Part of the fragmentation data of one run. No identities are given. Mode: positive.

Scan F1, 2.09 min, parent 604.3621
74.098 12
119.083 3
397.196 1
397.211 2
531.274 6
546.345 3
546.360 1
546.386 3
604.366 100

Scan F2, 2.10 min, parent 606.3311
74.101 10
104.110 29
118.084 18
118.121 25
118.129 9
119.084 25
487.268 100
487.292 75
546.315 40
546.349 53
546.370 60
606.323 63

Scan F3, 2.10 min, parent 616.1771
557.166 21
616.177 100

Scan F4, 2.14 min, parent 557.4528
69.046 3
104.104 4
241.189 5
242.181 3
301.210 100
317.203 16
335.229 5
437.200 5
437.299 7
487.146 6
495.336 6
497.274 18
498.293 8
498.320 4
499.316 4
557.459 27

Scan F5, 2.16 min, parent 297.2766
59.063 16
91.059 17
99.079 12
119.085 26
127.091 40
143.118 14
150.025 7
182.127 16
185.025 33
255.137 57
255.149 29
279.226 100
297.276 40

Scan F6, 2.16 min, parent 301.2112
132.934 3
180.978 12
188.996 4
301.211 100

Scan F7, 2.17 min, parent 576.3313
119.085 23
133.065 5
235.146 2
243.102 1
263.126 9
307.115 3
397.201 9
411.180 5
531.271 58
576.329 100

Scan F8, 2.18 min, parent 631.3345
59.065 2
100.110 3
101.073 2
101.109 18
119.085 14
143.111 3
143.157 5
263.118 5
341.308 3
397.195 2
398.203 8
487.273 33
511.301 3
531.279 16
532.259 13
532.270 6
532.282 20
532.306 3
546.351 100
573.396 4
573.436 9
613.434 7

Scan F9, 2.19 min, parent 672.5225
89.059 1
89.067 1
133.086 5
177.110 4
184.075 6
221.137 1
265.170 1
295.192 13
296.196 9
309.188 1
313.204 1
327.198 1
355.212 1
356.225 1
371.230 1
417.141 1
449.149 1
459.279 21
489.353 15
543.848 1
551.400 1
551.434 4
552.438 23
570.465 1
611.459 2
612.327 3
612.402 1
612.440 3
612.472 2
612.498 2
613.336 11
613.359 4
655.321 2
655.493 2
670.349 1
672.526 100

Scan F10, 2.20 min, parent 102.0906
58.068 10
60.048 100
60.085 11
72.086 2
74.100 6
102.094 94

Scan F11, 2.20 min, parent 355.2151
295.194 100
313.209 4
355.214 10

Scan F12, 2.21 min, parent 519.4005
86.101 6
104.111 4
105.100 1
146.979 1
239.163 10
295.191 3
301.216 3
314.275 1
314.289 3
459.200 10
459.220 8
459.243 4
460.247 38
460.282 6
465.367 2
501.397 16
502.190 5
502.389 2
519.400 100

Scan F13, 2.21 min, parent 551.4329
119.089 2
120.088 8
135.085 3
184.067 2
185.076 5
279.114 2
295.194 100
431.129 3
439.139 2
439.159 3
463.192 2
491.236 3
491.281 2
507.378 4
510.224 2
533.434 3
534.288 31
551.432 75

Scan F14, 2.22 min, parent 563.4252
104.107 10
162.958 1
283.188 3
291.193 2
339.251 5
503.255 8
504.257 29
563.426 100

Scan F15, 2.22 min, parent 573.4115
104.104 9
146.987 3
261.108 4
317.191 12
368.319 14
453.185 100
487.282 5
489.278 5
513.317 36
514.302 27
532.165 14
537.438 8
555.445 9
562.327 6

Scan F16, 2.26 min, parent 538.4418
81.074 3
184.067 9
184.077 8
211.152 6
273.156 5
281.061 5
281.243 6
282.163 18
282.174 5
283.046 5
389.346 6
393.295 4
409.788 4
410.285 15
457.405 8
460.221 2
467.393 21
471.312 26
485.397 38
487.275 15
487.303 4
497.248 4
497.279 31
503.404 81
503.438 4
520.434 9
521.420 100
530.376 87

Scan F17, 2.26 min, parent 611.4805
104.106 3
184.072 10
279.233 2
280.230 2
295.195 14
506.364 6
522.702 2
524.372 100
551.438 12
558.460 4
576.473 8
594.474 9
594.508 3

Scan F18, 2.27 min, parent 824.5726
465.235 17
487.280 20
546.352 71
568.323 5
568.345 2
617.202 2
824.572 100

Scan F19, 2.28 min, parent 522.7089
104.109 8
184.069 100
184.081 32
487.435 51
504.350 17
504.403 17
504.416 52

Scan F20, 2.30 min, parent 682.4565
104.106 4
546.342 6
554.340 24
562.347 5
620.278 6
622.264 5
622.291 6
622.330 100
682.451 7

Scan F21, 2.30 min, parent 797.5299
184.078 8
341.303 3
487.277 31
488.265 6
488.288 6
507.364 6
524.366 89
525.376 24
546.354 100
547.329 11
547.357 36
627.482 4
797.540 37

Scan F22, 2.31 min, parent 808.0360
487.276 32
546.354 100
547.358 3
808.043 15

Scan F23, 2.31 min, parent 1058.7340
184.069 1
198.089 1
487.276 3
524.376 14
525.378 1
525.400 1
526.375 1
546.331 2
546.356 8
547.342 1
627.466 1
1047.726 24
1047.768 5
1048.721 2
1058.723 100

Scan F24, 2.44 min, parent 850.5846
184.073 5
197.113 2
214.123 2
214.150 1
465.222 4
465.244 11
487.277 17
546.356 66
568.343 10
659.263 6
659.305 4
660.270 3
667.444 6
667.469 2
790.490 4
791.431 9
791.451 4
850.593 100

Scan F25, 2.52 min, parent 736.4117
83.088 1
100.114 10
637.318 2
734.068 1
736.412 100

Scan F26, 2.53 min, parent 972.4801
525.181 2
581.241 17
637.305 100
638.308 3
654.333 24
972.480 19

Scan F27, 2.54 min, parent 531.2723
83.051 1
117.075 1
119.086 53
133.065 10
135.080 2
235.151 2
243.101 2
261.107 2
263.129 12
307.116 4
307.137 1
397.198 8
411.186 5
531.275 100

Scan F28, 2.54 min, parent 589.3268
59.064 12
425.179 3
587.442 1
589.326 100

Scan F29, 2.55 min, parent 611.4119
221.086 4
491.336 3
576.460 24
611.419 100

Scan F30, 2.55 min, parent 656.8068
393.086 2
525.176 3
526.183 5
527.185 8
581.244 12
582.247 7
583.252 35
637.304 28
638.304 3
639.313 100
640.315 3
648.295 2
654.330 3
656.809 7

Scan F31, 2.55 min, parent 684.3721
341.019 1
526.189 1
527.204 1
582.238 1
582.257 2
583.252 8
616.174 1
638.308 2
639.312 18
643.319 11
684.367 100

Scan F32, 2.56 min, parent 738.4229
100.111 1
101.071 1
101.110 2
102.093 4
102.129 17
337.020 1
393.078 1
525.188 2
581.246 11
637.307 27
659.277 2
738.418 100

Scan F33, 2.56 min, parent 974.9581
525.184 2
581.243 12
582.245 3
637.305 100
638.312 16
639.312 11
640.299 4
654.334 18
655.337 6
656.334 3
657.349 3
659.287 88
660.295 5
966.419 2
966.965 3
974.961 55

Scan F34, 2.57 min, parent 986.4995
581.241 20
581.268 5
637.309 100
638.320 6
654.315 17
654.344 8
659.286 6
660.291 5
682.365 91
683.337 2
683.379 5
986.497 38

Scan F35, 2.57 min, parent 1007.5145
581.238 43
637.307 100
637.348 19
638.310 2
654.333 15
660.292 5
682.372 12
717.229 3
724.388 31
724.411 12
724.443 3
1007.522 3

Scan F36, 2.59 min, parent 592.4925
187.140 2
265.209 2
265.222 2
279.235 12
285.263 2
291.230 7
305.249 3
377.350 3
389.342 9
403.353 16
417.383 4
425.341 4
443.354 4
445.334 3
461.368 10
475.374 7
521.437 12
529.412 2
539.442 17
557.456 100
574.454 2
575.470 74
592.488 39

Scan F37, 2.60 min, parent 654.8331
337.024 5
393.087 5
469.119 3
525.181 16
581.243 57
582.248 6
637.305 100
638.311 16

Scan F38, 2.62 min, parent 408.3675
89.061 16
89.071 2
133.087 18
149.023 6
151.097 5
177.107 4
195.122 100
251.039 7
251.056 9
348.226 6
391.208 8
391.345 93

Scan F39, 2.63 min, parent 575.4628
95.085 2
123.117 2
149.128 1
151.148 3
199.145 4
371.318 3
403.354 17
411.185 4
413.332 4
425.335 5
461.360 14
475.385 4
515.248 1
515.338 4
521.431 4
539.426 2
539.450 7
557.450 65
575.464 100

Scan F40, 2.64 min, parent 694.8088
525.174 7
579.533 100
581.243 11
634.433 5
637.303 13
656.283 5

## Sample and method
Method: positive ion mode
Run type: pooled QC
Title: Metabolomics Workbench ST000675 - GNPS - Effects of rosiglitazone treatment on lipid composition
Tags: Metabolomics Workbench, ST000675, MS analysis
